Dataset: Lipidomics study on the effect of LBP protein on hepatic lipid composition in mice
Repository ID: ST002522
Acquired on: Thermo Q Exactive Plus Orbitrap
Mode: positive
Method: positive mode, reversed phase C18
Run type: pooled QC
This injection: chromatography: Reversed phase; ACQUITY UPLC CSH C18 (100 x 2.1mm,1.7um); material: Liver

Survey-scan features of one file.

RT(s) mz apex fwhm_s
533 776.5817 3.5e6 6
533 610.1880 1.2e6 11
533 295.2277 1.1e6 11
534 704.5249 4.2e6 4
534 884.6127 2.6e6 4
534 584.5635 2.4e6 5
534 762.5098 1.1e6 7
534 520.5109 8.0e5 6
536 858.5300 1.1e7 7
536 796.5868 4.6e6 8
536 1672.0874 3.9e6 7
536 742.5361 2.9e6 15
536 862.6267 2.6e6 5
536 1598.1223 1.7e6 10
536 575.5054 1.3e6 4
536 313.2745 8.6e5 12
536 209.3899 7.1e5 6
537 766.5776 3.8e6 5
537 814.5395 3.4e6 6
537 651.5384 2.9e6 7
537 209.1333 1.9e6 6
537 209.1393 1.1e6 4
537 209.3844 1.0e6 6
538 519.1410 2.1e6 5
538 702.5101 1.6e6 5
539 577.5213 5.5e6 5
539 1538.1226 3.2e6 6
540 1496.0731 7.2e6 5
540 729.5935 3.6e6 6
540 1588.1345 3.5e6 5
540 778.5418 2.6e6 10
540 1615.1532 2.2e6 4
542 783.1806 3.9e6 6
542 391.2804 2.0e6 5
544 782.1925 5.6e6 6
544 341.3063 2.9e6 6
544 391.0295 2.5e6 5
545 623.5061 6.4e6 8
545 794.0636 2.7e6 7
545 226.1455 2.1e6 8
546 932.6255 3.2e6 8
546 865.6479 2.1e6 8
547 748.5302 1.9e6 5
548 1554.0583 9.0e6 6
548 1677.0997 4.5e6 4
548 786.5071 2.0e6 5
549 202.3945 1.1e7 6
549 202.4005 6.5e6 6
549 680.5292 1.7e6 4
550 830.5711 1.0e7 4
550 756.5572 3.0e6 5
551 749.5371 5.1e6 5
552 1522.0882 4.2e6 16
553 603.5374 9.1e6 6
553 781.5572 8.0e6 10
553 863.5696 7.0e6 5
554 1570.1090 8.9e6 5
555 758.1834 8.0e6 7
555 379.0291 4.3e6 6
555 379.2801 3.7e6 6
555 759.9466 3.2e6 7
555 757.5630 2.9e6 10
555 837.6122 2.0e6 11
556 758.1978 7.3e6 9
559 816.5547 4.2e6 8
559 1578.1528 3.8e6 4
560 700.5765 5.3e6 5
560 838.5600 2.5e6 15
562 730.5443 4.9e6 7
563 794.5684 4.2e6 7
563 754.5426 1.6e6 7
564 599.5069 1.0e7 7
564 846.6044 4.7e6 8
564 841.6471 3.6e6 6
564 1553.0688 2.7e6 4
564 837.5513 1.2e6 10
565 762.5077 8.4e6 8
565 788.5497 4.6e6 6
565 1504.0369 2.7e6 6
565 1502.0248 2.2e6 6
565 703.5787 2.2e6 11
565 827.6326 1.6e6 4
565 1546.0850 1.3e6 7
566 1548.1042 5.6e6 8
566 429.3747 4.5e6 6
566 826.6003 3.2e6 5
566 817.5592 1.7e6 7
567 430.3822 9.1e6 6
567 1530.0581 1.4e6 8
568 744.5593 5.7e6 4
568 1554.0592 2.3e6 10
568 1562.1218 2.0e6 5
568 610.1878 1.5e6 10
569 1574.1196 1.1e7 7
569 788.5195 9.4e6 5
569 625.5219 6.0e6 7
569 867.6625 3.1e6 5
571 202.1436 6.1e6 8
571 1655.1176 4.7e6 4
571 603.5379 4.6e6 5
571 202.1497 3.8e6 9
571 202.3945 3.3e6 9
571 830.5713 3.0e6 8
571 775.5521 2.6e6 4
571 930.6107 2.5e6 4
571 202.4005 2.2e6 5
571 852.6158 1.2e6 7
571 837.6093 5.6e6 7
571 656.5282 4.6e6 7
571 860.6191 3.3e6 9
571 1616.1673 3.3e6 4
572 1542.1546 7.0e6 8
572 785.5241 5.9e6 5
572 657.5322 3.5e6 8
572 911.5651 1.5e6 7
574 301.5490 4.4e6 14
574 1590.1522 2.1e6 9
574 822.5466 1.8e6 6
575 301.5435 9.2e6 7
575 784.1932 3.0e6 6
575 770.5718 2.2e6 8
575 785.0010 1.9e6 6
576 575.5059 6.5e6 7
576 1530.1526 6.3e6 6
576 1464.0468 3.0e6 4
576 606.5126 2.8e6 5
576 1523.0882 2.3e6 5
577 1595.1858 7.8e6 11
577 738.5083 7.2e6 7
577 817.6457 1.9e6 4
577 692.5625 1.9e6 4
577 1522.0875 1.5e6 8
577 1474.0892 1.4e6 5
578 792.5550 8.4e6 13
578 1526.1215 6.1e6 9
578 918.6108 4.3e6 7
578 793.5973 3.2e6 8
578 1580.1706 3.1e6 7
578 641.5541 3.0e6 4
578 1557.1731 2.2e6 6
578 1480.0393 1.3e6 7
578 1510.0838 9.5e5 10
579 832.5872 1.0e7 15
579 818.5703 5.1e6 8
579 202.6476 4.8e6 7
579 1458.0586 4.1e6 7
579 1606.1876 3.7e6 4
579 202.6537 3.4e6 7
579 1620.2004 3.0e6 6
579 202.8985 2.5e6 7
579 202.9043 1.9e6 7
579 811.6953 1.6e6 7
579 282.2802 1.3e6 32
579 757.5609 1.1e6 14
580 1538.1237 3.3e6 6
580 1488.1021 1.1e6 7
580 1574.1188 9.8e5 7
580 1536.1025 8.8e5 6
580 848.5603 8.0e5 12
580 704.5828 4.5e5 9
581 1484.0751 1.1e7 5
581 1552.1360 5.4e6 6
581 838.5628 3.7e6 8
581 630.5128 3.4e6 5
581 601.5222 2.8e6 6
581 843.6621 1.9e6 6
581 1514.1192 1.8e6 7
581 1548.1048 1.4e6 7
581 269.2122 1.3e6 37
581 905.5988 6.8e5 13
583 765.5279 7.0e6 8
583 814.5633 6.9e6 11
583 718.5777 3.1e6 9
583 1506.0532 2.5e6 6
583 780.4960 8.0e5 5
583 680.5277 7.5e5 5
584 711.4999 2.9e6 6
584 524.5065 2.8e6 6
584 506.4958 2.3e6 6
584 786.5089 1.3e6 9
584 747.6063 9.7e5 6
584 727.4735 8.3e5 5
584 844.5863 7.2e5 6
584 682.5436 3.9e5 8
585 804.5560 2.7e6 11
585 546.4879 1.2e6 4
585 1530.0550 7.7e5 6
585 480.5526 7.2e5 6
585 807.6403 6.8e5 4
585 274.2751 4.4e5 9
585 293.2123 4.1e5 9
585 797.5307 4.0e5 5
586 790.5757 7.8e6 5
586 780.5540 5.3e6 16
586 311.2592 7.8e5 7
586 611.4684 5.3e5 4
586 328.3224 4.5e5 9
587 661.4840 5.0e6 7
587 733.5610 1.4e6 15
587 684.5611 1.3e6 7
587 828.5560 1.1e6 13
587 677.4578 1.1e6 5
587 826.6005 8.6e5 7
587 737.5158 7.3e5 4
587 831.5743 6.1e5 11
587 762.5087 4.4e5 5
587 267.1965 3.9e5 8
587 518.4074 3.8e5 4
588 656.5287 1.1e7 7
588 816.5922 7.1e6 6
588 788.5227 7.0e6 7
588 750.5470 6.2e6 5
588 742.5777 5.0e6 5
588 637.4839 4.7e6 4
588 755.5456 2.6e6 7
588 886.6351 1.7e6 5
588 660.5593 1.2e6 4
588 615.5020 7.2e5 4
588 823.5484 7.0e5 7
588 837.5513 6.8e5 13
588 1554.0622 5.3e5 5
588 764.5597 3.6e5 4
589 818.2825 1.7e6 4
589 1532.0709 1.5e6 7
589 826.5627 1.4e6 7
589 1572.1038 5.8e5 5
589 804.4951 4.9e5 5
590 1538.1219 1.7e6 4
590 820.5850 1.2e6 19
590 327.2540 8.1e5 13
590 867.6631 4.8e5 4
592 932.6258 5.1e6 5
592 820.6251 4.8e6 6
592 655.5695 2.7e6 5
593 1606.1847 9.4e6 5
593 1644.2013 9.0e6 6
593 1600.1373 6.3e6 5
593 1592.1670 2.2e6 8
593 834.1573 2.2e6 9
593 835.0329 1.8e6 9
593 878.6403 1.1e6 10
594 208.9048 1.0e7 6
594 1576.1379 6.5e6 6
594 735.5780 5.5e6 7
594 889.5855 4.2e6 7
594 1690.1817 3.1e6 6
594 846.0948 2.5e6 6
594 1569.1720 1.6e6 5
594 1632.2013 1.3e6 6
594 202.6532 1.3e6 8
594 1680.1912 1.2e6 5
594 313.2748 1.1e6 33
594 1616.1691 1.0e6 8
594 251.2016 8.1e5 27
595 1618.1858 7.0e6 8
595 301.5429 3.9e6 9
595 1694.2134 3.5e6 5
595 845.5957 1.5e6 6
595 857.0890 1.2e6 9
596 704.5257 2.4e6 5
596 1626.1510 1.3e6 6
598 1558.1264 7.0e6 5
598 1588.1390 1.7e6 5
598 1603.1541 1.7e6 10
598 1581.1133 1.6e6 3
598 1590.1434 1.4e6 5
598 1448.0534 1.2e6 5
599 746.5139 5.4e6 5
599 872.5600 2.8e6 13
599 637.4831 1.6e6 4
599 327.2541 6.2e5 9
600 710.5765 1.0e7 5
600 703.4742 4.4e6 4
600 776.5242 4.0e6 5
600 790.5394 3.9e6 7
600 337.2750 3.5e6 5
600 665.5171 3.0e6 5
600 383.3324 2.4e6 54
600 660.5605 7.0e5 4
601 780.5573 6.9e6 7
601 832.5869 6.3e6 7
601 792.5939 1.8e6 7
601 804.5563 1.8e6 6
602 770.6092 9.0e6 7
602 772.5285 5.6e6 7
602 998.2929 4.6e6 4
602 788.5903 1.8e6 4
602 1524.1012 6.2e5 6
603 840.5795 5.3e6 7
603 1568.1677 4.0e6 6
603 1484.1097 2.2e6 6
603 1502.1246 1.2e6 5
603 279.2330 1.1e6 13
603 905.6014 5.5e5 4
604 1545.1727 4.2e6 5
604 1490.1201 3.7e6 6
604 776.5619 2.6e6 6
604 824.5434 1.4e6 6
604 745.5631 1.3e6 4
604 606.5131 9.7e5 8
605 1516.1354 4.3e6 5
607 822.6037 4.8e6 8
607 820.5901 3.2e6 5
607 605.5545 2.6e6 5
607 658.5436 1.9e6 6
608 865.5838 1.3e6 6
609 1542.1490 6.1e6 6
609 726.5460 3.5e6 8
610 760.2107 6.1e6 7
610 380.0370 2.8e6 6
610 380.2888 2.1e6 4
610 380.0506 1.6e6 4
611 730.5425 6.3e6 7
611 760.9874 4.2e6 6
611 700.5310 3.2e6 6
611 932.6257 3.1e6 6
612 1546.1832 5.8e6 21
612 1548.1906 3.2e6 11
612 752.5642 2.1e6 6
614 301.5482 1.0e7 7
614 651.5377 3.2e6 5
615 301.5409 6.2e6 13
615 811.0370 3.4e6 5
616 1646.2165 5.3e6 5
617 1578.1529 4.9e6 8
617 770.6085 3.5e6 5
617 862.6347 2.3e6 9
618 848.6195 7.2e6 6
618 757.6260 5.9e6 7
618 1628.1640 2.3e6 4
618 708.5595 2.0e6 5
619 783.6412 4.4e6 7
620 790.5630 6.3e6 6
620 582.5117 5.7e6 6
620 814.5383 3.1e6 9
620 848.5589 2.4e6 5
621 807.5759 4.0e6 8
621 796.6245 2.3e6 6
621 686.5751 2.0e6 5
621 764.5261 1.4e6 6
621 295.2280 9.6e5 5
622 337.2749 2.3e6 7
622 780.5569 1.9e6 6
622 738.5479 1.6e6 5
623 818.6095 1.1e7 5
623 824.5602 4.4e6 8
625 1547.1878 7.4e6 9
625 684.5585 6.1e6 5
625 1583.6902 2.6e6 7
625 794.6081 2.5e6 7
625 840.5778 1.9e6 10
626 786.1885 4.5e6 6
626 301.5413 4.3e6 12
626 798.0973 4.0e6 7
626 692.5252 3.0e6 9
626 1190.8951 1.4e6 4
627 787.4968 4.9e6 8
627 723.5142 4.0e6 7
627 736.5469 2.6e6 7
627 783.9752 2.2e6 6
627 393.2958 2.2e6 7
627 757.5627 1.4e6 11
628 301.5463 4.8e6 7
628 1584.1888 3.8e6 7
628 393.0448 2.2e6 8
628 1583.1832 1.9e6 6
628 393.0577 1.7e6 6
629 708.5162 8.6e6 10
629 1594.1831 5.5e6 10
629 797.5915 4.0e6 12
629 726.5485 2.8e6 5
630 1504.1365 8.2e6 5
630 748.5891 6.8e6 10
630 809.0866 1.9e6 11
633 799.6076 2.3e6 6
633 1578.1491 2.3e6 10
633 577.5224 2.2e6 7
633 573.4912 1.4e6 9
634 809.6566 4.3e6 5
634 1559.0889 3.7e6 10
634 738.5460 2.6e6 5
634 202.6482 7.2e5 10
635 733.6256 8.1e6 8
636 869.6771 9.6e6 8
636 384.2714 3.4e6 5
636 384.0206 3.3e6 5
636 1528.1358 2.2e6 10
636 769.4295 1.9e6 6
636 763.5984 1.5e6 12
636 1542.1445 1.5e6 5
636 384.0358 1.1e6 4
637 1562.1193 9.3e6 7
637 301.5498 3.2e6 6
637 568.5686 2.9e6 8
638 796.6244 1.1e7 7
638 862.6360 8.2e6 8
638 1512.1041 7.1e6 7
638 855.6638 5.2e6 8
638 1594.1749 8.8e5 11
640 822.6387 9.7e6 7
